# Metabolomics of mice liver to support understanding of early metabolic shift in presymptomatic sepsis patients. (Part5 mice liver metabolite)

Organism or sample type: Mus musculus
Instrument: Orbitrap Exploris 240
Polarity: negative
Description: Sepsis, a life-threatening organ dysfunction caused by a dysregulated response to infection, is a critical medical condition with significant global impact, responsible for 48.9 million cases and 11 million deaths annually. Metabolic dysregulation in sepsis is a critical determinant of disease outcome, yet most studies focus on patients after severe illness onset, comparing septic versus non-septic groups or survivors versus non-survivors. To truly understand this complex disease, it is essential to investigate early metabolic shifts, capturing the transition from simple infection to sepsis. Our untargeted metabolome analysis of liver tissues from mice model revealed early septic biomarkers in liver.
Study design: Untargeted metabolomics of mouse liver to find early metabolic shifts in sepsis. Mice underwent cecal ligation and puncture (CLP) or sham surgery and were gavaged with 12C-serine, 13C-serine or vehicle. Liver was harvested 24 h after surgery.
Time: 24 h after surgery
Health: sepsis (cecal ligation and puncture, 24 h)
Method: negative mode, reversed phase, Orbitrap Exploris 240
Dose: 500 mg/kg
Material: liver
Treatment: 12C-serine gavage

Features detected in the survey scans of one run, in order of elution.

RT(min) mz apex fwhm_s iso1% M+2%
5.58 532.032 9.2e4 3 - -
5.58 441.045 8.4e4 3 - -
5.58 290.934 7.9e4 4 - -
5.58 280.041 7.3e4 3 - -
5.58 316.964 7.2e4 3 - -
5.58 314.948 7.1e4 3 - -
5.58 575.006 6.9e4 3 - -
5.58 256.973 6.5e4 3 - -
5.58 301.933 6.3e4 3 - -
5.58 282.007 6.0e4 3 - -
5.58 421.927 5.9e4 3 - -
5.58 630.866 5.4e4 4 - -
5.58 601.863 5.0e4 3 - -
5.58 244.130 4.3e4 3 - -
5.58 326.911 4.2e4 4 - -
5.58 307.967 4.1e4 3 - -
5.58 610.048 3.9e4 3 - -
5.59 298.965 2.8e5 4 - -
5.59 392.035 2.1e5 3 18 -
5.59 382.006 1.6e5 3 16 -
5.59 376.981 1.4e5 5 - -
5.59 279.109 1.4e5 3 - -
5.59 300.962 7.9e4 4 - -
5.59 321.972 7.4e4 4 - -
5.59 422.987 6.1e4 4 - -
5.59 426.930 5.9e4 3 - -
5.59 324.913 5.8e4 4 - -
5.59 366.952 5.4e4 5 - -
5.60 371.977 6.0e4 3 - -
5.60 158.908 5.8e4 11 - -
5.61 226.900 4.9e4 12 - -
5.61 141.913 4.0e4 25 - -
5.62 258.146 1.5e5 3 - -
5.62 511.793 7.3e4 34 30 -
5.62 418.090 6.7e4 3 - -
5.62 357.089 6.0e4 3 - -
5.62 656.715 4.4e4 12 - -
5.62 174.865 4.4e4 13 - -
5.64 229.874 2.6e5 34 - -
5.64 201.124 1.7e5 3 - -
5.64 474.257 1.1e5 3 - -
5.64 735.489 1.1e5 3 46 -
5.64 366.131 9.7e4 3 - -
5.64 257.913 8.0e4 57 - -
5.64 316.801 5.4e4 33 - -
5.64 404.022 4.4e4 3 - -
5.65 164.836 2.1e5 44 - -
5.65 187.861 1.9e5 35 - -
5.65 157.872 1.5e5 65 - -
5.65 256.955 1.3e5 55 - -
5.65 197.890 1.1e5 55 - -
5.65 288.156 1.1e5 3 - -
5.65 216.981 9.8e4 4 - -
5.65 240.855 8.8e4 11 - -
5.65 199.899 6.5e4 12 - -
5.66 153.900 1.1e5 57 - -
5.66 210.950 5.5e4 43 - -
5.66 141.868 5.1e4 34 - -
5.66 242.852 4.6e4 33 - -
5.66 297.827 4.2e4 11 - -
5.66 199.887 3.9e4 35 - -
5.67 415.231 5.3e4 3 - -
5.68 100.934 1.7e5 34 - -
5.68 388.173 1.7e5 3 - -
5.69 187.109 1.2e5 3 - -
5.69 306.008 7.6e4 3 - -
5.69 316.036 7.2e4 3 - -
5.69 380.230 5.6e4 3 - -
5.69 341.984 5.1e4 3 - -
5.70 547.220 6.7e4 3 - -
5.72 170.833 1.5e5 33 - -
5.72 255.822 1.1e5 12 - -
5.72 246.098 1.0e5 3 - -
5.72 172.830 9.1e4 33 - -
5.72 921.966 8.4e4 4 66 -
5.72 129.867 7.2e4 12 - -
5.72 265.851 6.2e4 27 - -
5.72 224.895 4.8e4 16 - -
5.72 165.844 4.7e4 14 - -
5.72 235.858 4.1e4 12 - -
5.73 209.834 1.1e5 11 - -
5.73 257.819 9.9e4 12 - -
5.73 168.836 9.6e4 34 - -
5.73 231.135 9.4e4 3 - -
5.73 346.162 8.0e4 3 - -
5.73 148.879 7.8e4 12 - -
5.73 133.907 6.5e4 13 - -
5.73 213.873 5.5e4 11 - -
5.73 189.870 4.5e4 12 - -
5.73 185.884 4.4e4 11 - -
5.73 174.829 4.4e4 47 - -
5.74 219.845 2.5e5 12 - -
5.74 197.902 1.7e5 12 - -
5.74 161.850 1.6e5 11 - -
5.74 163.847 1.4e5 12 - -
5.74 167.928 1.3e5 12 - -
5.74 197.808 1.2e5 12 - -
5.74 195.811 9.1e4 12 - -
5.74 201.889 8.1e4 12 - -
5.74 236.930 7.2e4 26 - -
5.74 223.902 7.0e4 12 - -
5.74 187.873 6.9e4 12 - -
5.74 248.904 6.9e4 12 - -
5.74 228.846 6.9e4 11 - -
5.74 123.878 5.9e4 13 - -
5.74 233.861 5.7e4 12 - -
5.74 203.886 5.6e4 10 - -
5.74 91.912 5.6e4 13 - -
5.74 199.805 5.4e4 12 - -
5.74 275.880 5.1e4 35 - -
5.74 389.052 5.0e4 3 - -
5.74 279.906 4.9e4 6 - -
5.74 252.916 4.8e4 12 - -
5.74 169.925 4.4e4 12 - -
5.74 157.899 4.3e4 12 - -
5.74 230.843 4.2e4 11 - -
5.74 240.872 4.2e4 10 - -
5.74 267.848 4.0e4 12 - -
5.75 221.842 1.7e5 12 - -
5.75 231.871 8.9e4 43 - -
5.75 360.177 5.0e4 3 - -
5.75 917.412 3.8e4 3 - -
5.76 123.902 1.0e5 27 - -
5.76 238.875 9.9e4 12 - -
5.76 727.342 7.7e4 3 - -
5.78 129.936 2.6e5 6 - -
5.78 279.135 1.9e5 3 - -
5.78 144.923 1.1e5 6 11 -
5.78 85.947 8.4e4 6 - -
5.78 273.109 7.9e4 3 - -
5.78 115.921 4.4e4 6 - -
5.78 543.326 4.4e4 3 - -
5.78 265.890 4.0e4 7 - -
5.79 421.210 1.6e5 3 - -
5.79 358.198 1.5e5 3 - -
5.79 365.974 5.8e4 3 - -
5.79 471.294 4.4e4 3 - -
5.80 345.973 2.7e5 3 - -
5.80 317.020 2.4e5 3 - -
5.80 259.130 2.3e5 3 - -
5.80 272.024 1.7e5 3 - -
5.80 526.102 1.7e5 3 - -
5.80 318.029 1.5e5 3 - -
5.80 309.997 1.4e5 2 - -
5.80 288.067 1.3e5 3 - -
5.80 417.953 1.2e5 3 - -
5.80 281.099 1.1e5 3 - -
5.80 378.945 1.0e5 3 - -
5.80 380.942 9.5e4 3 - -
5.80 286.091 9.1e4 3 - -
5.80 304.996 8.2e4 3 - -
5.80 329.998 7.6e4 3 - -
5.80 254.080 7.4e4 3 - -
5.80 385.008 6.3e4 4 - -
5.80 407.924 6.3e4 3 - -
5.80 244.100 5.9e4 3 - -
5.80 402.980 5.9e4 3 - -
5.80 350.172 5.4e4 3 - -
5.80 367.002 5.0e4 3 - -
5.80 269.020 4.8e4 3 - -
5.80 331.006 4.7e4 3 - -
5.80 346.962 4.6e4 3 - -
5.80 403.068 4.4e4 3 - -
5.80 370.994 4.2e4 3 - -
5.81 380.031 8.9e4 3 - -
5.81 380.183 7.8e4 5 - -
5.81 370.002 7.8e4 3 - -
5.81 359.973 5.3e4 3 - -
5.82 247.112 1.9e5 3 - -
5.82 130.875 4.1e4 69 - -
5.83 286.177 6.1e4 5 - -
5.84 332.031 5.8e4 3 - -
5.84 322.002 4.3e4 3 - -
5.85 245.114 1.9e5 3 - -
5.85 366.016 9.5e4 3 - -
5.85 227.104 8.7e4 3 - -
5.85 355.987 7.9e4 3 - -
5.85 130.087 4.1e4 3 - -
5.85 475.220 3.9e4 3 - -
5.87 325.989 2.9e5 3 - -
5.87 371.230 1.9e5 3 - -
5.87 338.015 1.5e5 3 - -
5.87 327.986 1.5e5 3 - -
5.87 189.858 1.2e5 45 - -
5.87 301.049 1.0e5 3 - -
5.87 300.041 8.7e4 3 - -
5.87 291.021 8.0e4 3 - -
5.87 269.112 6.7e4 3 - -
5.87 303.050 5.3e4 2 - -
5.87 326.997 4.9e4 3 - -
5.87 290.013 4.6e4 3 - -
5.88 185.845 1.5e5 56 - -
5.88 238.858 1.3e5 51 - -
5.89 320.023 2.3e5 3 - -
5.89 330.052 2.1e5 3 - -
5.89 356.000 1.4e5 3 - -
5.89 304.130 1.0e5 3 - -
5.89 288.156 9.9e4 3 - -
5.89 357.997 9.0e4 3 - -
5.89 345.128 8.2e4 3 - -
5.89 322.020 6.9e4 3 - -
5.89 331.060 6.5e4 3 - -
5.89 299.122 4.5e4 3 - -
5.89 285.909 4.0e4 51 - -
5.90 587.246 1.3e5 3 67 -
5.90 298.835 4.0e4 34 - -
5.91 279.084 9.7e4 3 - -
5.91 210.885 6.4e4 29 - -
5.91 148.879 6.3e4 19 - -
5.91 453.786 4.9e4 33 - -
5.92 183.848 2.2e5 56 - -
5.92 172.868 2.0e5 69 - -
5.92 459.171 4.6e4 3 - -
5.92 250.884 4.2e4 44 - -
5.92 210.867 3.8e4 33 - -
5.93 497.237 7.2e4 3 - -
5.94 374.172 2.6e5 3 26 -
5.94 211.918 2.4e5 44 - -
5.94 213.915 8.3e4 20 - -
5.94 358.198 7.5e4 3 - -
5.94 201.889 6.7e4 19 - -
5.94 343.130 5.0e4 3 - -
5.94 293.885 5.0e4 7 - -
5.94 289.934 4.4e4 11 - -
5.96 374.078 2.3e5 3 - -
5.96 364.049 2.3e5 3 - -
5.96 239.903 1.8e5 70 - -
5.96 354.020 1.7e5 3 - -
5.96 311.107 1.3e5 3 - -
5.96 356.018 1.1e5 3 - -
5.96 366.046 6.4e4 3 - -
5.96 102.934 5.3e4 80 - -
5.96 329.081 5.0e4 3 - -
5.96 286.177 4.8e4 3 - -
5.96 355.028 4.4e4 3 - -
5.96 155.897 4.0e4 23 - -
5.97 538.165 1.3e5 3 - -
5.97 678.278 6.5e4 3 - -
5.98 699.424 9.3e4 3 94 -
5.98 358.047 8.7e4 3 - -
5.98 345.178 5.0e4 6 - -
5.98 373.123 4.8e4 3 - -
5.99 241.119 1.1e5 3 - -
5.99 788.863 1.0e5 3 44 -
5.99 281.112 7.8e4 3 - -
5.99 313.049 7.6e4 3 - -
5.99 330.204 4.7e4 3 - -
5.99 348.018 4.3e4 3 - -
5.99 212.882 4.1e4 42 - -
6.00 407.157 2.3e5 3 - -
6.00 127.870 2.3e5 10 - -
6.00 350.172 5.3e4 5 - -
6.01 458.226 7.8e4 3 - -
6.02 130.087 1.0e5 3 - -
6.02 267.096 6.3e4 3 - -
6.02 344.031 6.1e4 3 - -
6.02 345.039 5.5e4 3 - -
6.02 359.107 5.2e4 3 - -
6.02 299.034 4.3e4 3 - -
6.03 843.495 2.5e5 3 49 -
6.03 582.191 1.8e5 3 - -
6.03 414.186 1.2e5 3 - -
6.03 332.125 7.5e4 3 - -
6.04 227.140 1.6e5 13 11 -
6.04 373.173 4.9e4 3 - -
6.06 734.385 1.7e5 3 32 -
6.06 536.200 1.6e5 3 31 -
6.06 408.077 1.1e5 3 - -
6.06 321.985 1.1e5 3 - -
6.06 332.014 7.3e4 3 - -
6.06 357.961 5.8e4 3 - -
6.06 318.167 4.2e4 3 - -
6.06 361.155 4.2e4 3 - -
6.07 350.021 7.9e4 3 - -
6.07 339.992 6.9e4 3 - -
6.07 438.073 4.8e4 3 - -
6.07 407.144 4.7e4 3 - -
6.08 715.419 1.2e5 3 97 -
6.09 128.878 2.2e5 40 - -
6.09 866.484 8.6e4 3 - -
6.09 423.037 7.7e4 3 - -
6.09 334.144 6.4e4 3 - -
6.09 171.012 6.4e4 7 - -
6.09 320.129 4.4e4 3 - -
6.09 270.971 4.3e4 42 - -
6.09 378.039 4.2e4 3 - -
6.10 302.172 1.2e5 3 - -
6.10 671.369 7.9e4 3 101 -
6.10 318.149 7.7e4 3 - -
6.10 204.897 4.8e4 53 - -
6.11 292.130 2.3e5 3 - -
6.11 330.204 1.6e5 3 - -
6.11 248.887 1.3e5 65 - -
6.11 708.383 1.1e5 3 84 -
6.11 387.189 6.0e4 3 - -
6.12 357.251 1.2e5 3 - -
6.12 674.344 6.4e4 3 - -
6.13 221.093 2.7e5 3 - -
6.13 406.050 2.4e5 3 - -
6.13 396.021 1.7e5 3 - -
6.13 288.157 1.4e5 3 - -
6.13 346.162 1.1e5 3 - -
6.13 599.316 1.1e5 3 17 -
6.13 315.117 1.1e5 5 - -
6.13 201.124 6.2e4 5 - -
6.13 320.162 5.9e4 3 - -
6.13 156.103 4.1e4 5 - -
6.14 636.342 1.6e5 3 62 -
6.14 358.198 9.5e4 3 - -
6.14 274.120 8.6e4 3 - -
6.14 375.121 6.8e4 3 - -
6.14 408.178 6.6e4 3 - -
6.14 112.989 6.2e4 2 - -
6.14 852.940 6.1e4 3 - -
6.14 237.101 4.3e4 4 - -
6.16 348.005 2.5e5 3 - -
6.16 349.013 1.8e5 3 - -
6.16 300.193 1.3e5 3 - -
6.16 260.104 8.1e4 3 - -
6.16 271.070 7.5e4 2 - -
6.16 338.984 7.4e4 3 - -
6.16 364.188 5.9e4 3 - -
6.16 350.172 5.9e4 3 - -
6.16 417.001 5.4e4 2 - -
6.16 431.287 4.6e4 3 - -
6.17 374.078 2.7e5 5 22 -
6.17 364.049 2.2e5 3 - -
6.17 385.257 1.7e5 3 - -
6.17 355.028 8.9e4 3 - -
6.17 354.021 8.3e4 5 - -
6.17 319.052 7.2e4 3 - -
6.17 329.081 6.9e4 3 - -
6.17 438.073 6.9e4 3 - -
6.17 366.046 6.6e4 6 - -
6.17 643.787 5.9e4 2 - -
6.17 357.025 5.1e4 3 - -
6.17 356.017 4.9e4 5 - -
6.17 297.143 4.8e4 5 - -
6.17 343.149 4.6e4 3 - -
6.17 428.044 4.3e4 3 - -
6.18 552.782 1.3e5 3 - -
6.18 145.051 1.0e5 4 - -
6.18 366.215 1.0e5 3 - -
6.18 181.051 7.5e4 3 - -
6.18 318.167 4.5e4 3 - -
6.19 117.056 1.8e5 3 - -
6.19 142.051 6.8e4 3 - -
6.19 859.401 5.8e4 2 - -
6.20 370.002 2.3e5 3 - -
6.20 364.036 1.8e5 3 - -
6.20 354.007 1.5e5 3 - -
6.20 379.112 1.4e5 3 - -
6.20 359.974 1.3e5 3 34 52
6.20 335.034 8.2e4 3 - -
6.20 371.999 8.1e4 3 - -
6.20 389.984 6.3e4 3 - -
6.20 761.432 5.5e4 3 - -
6.21 272.162 7.0e4 4 - -
6.21 360.177 5.2e4 3 - -
6.22 454.267 1.5e5 3 - -
6.22 740.410 1.5e5 3 41 -
6.22 388.173 1.1e5 3 - -
6.22 814.458 5.7e4 3 - -
6.22 446.169 5.7e4 3 - -
6.22 909.497 4.2e4 3 - -
6.22 316.151 4.1e4 6 - -
6.22 765.355 3.9e4 3 - -
6.25 400.134 1.4e5 3 - -
6.25 322.118 1.2e5 3 - -
6.25 650.855 9.1e4 3 49 -
6.25 436.134 7.1e4 3 - -
6.25 254.115 5.7e4 3 - -
6.25 341.183 5.6e4 3 - -
6.25 402.150 4.6e4 3 - -
6.25 358.117 4.3e4 3 - -
6.25 398.018 4.0e4 3 - -
6.26 791.958 2.1e5 3 67 -
6.26 128.878 1.9e5 35 - -
6.26 322.141 1.7e5 3 - -
6.26 406.050 1.6e5 3 - -
6.26 396.021 1.2e5 3 - -
6.26 330.167 9.9e4 5 - -
6.26 92.920 9.3e4 102 - -
6.26 315.096 5.6e4 3 - -
6.26 695.908 5.5e4 3 47 -
6.26 385.993 5.2e4 3 - -
6.26 392.031 5.0e4 2 - -
6.26 195.874 4.8e4 57 - -
6.26 375.120 4.5e4 3 - -
6.27 706.390 1.8e5 3 - -
6.27 407.157 1.3e5 3 - -
6.27 444.196 1.2e5 3 - -
6.27 549.268 1.1e5 3 - -
6.27 635.341 1.1e5 3 - -
6.27 366.180 1.1e5 3 - -
6.27 605.258 5.5e4 3 - -
6.28 354.090 2.1e5 3 - -
6.28 759.890 1.4e5 3 66 -
6.28 381.109 1.3e5 3 - -
6.28 318.113 5.5e4 3 - -
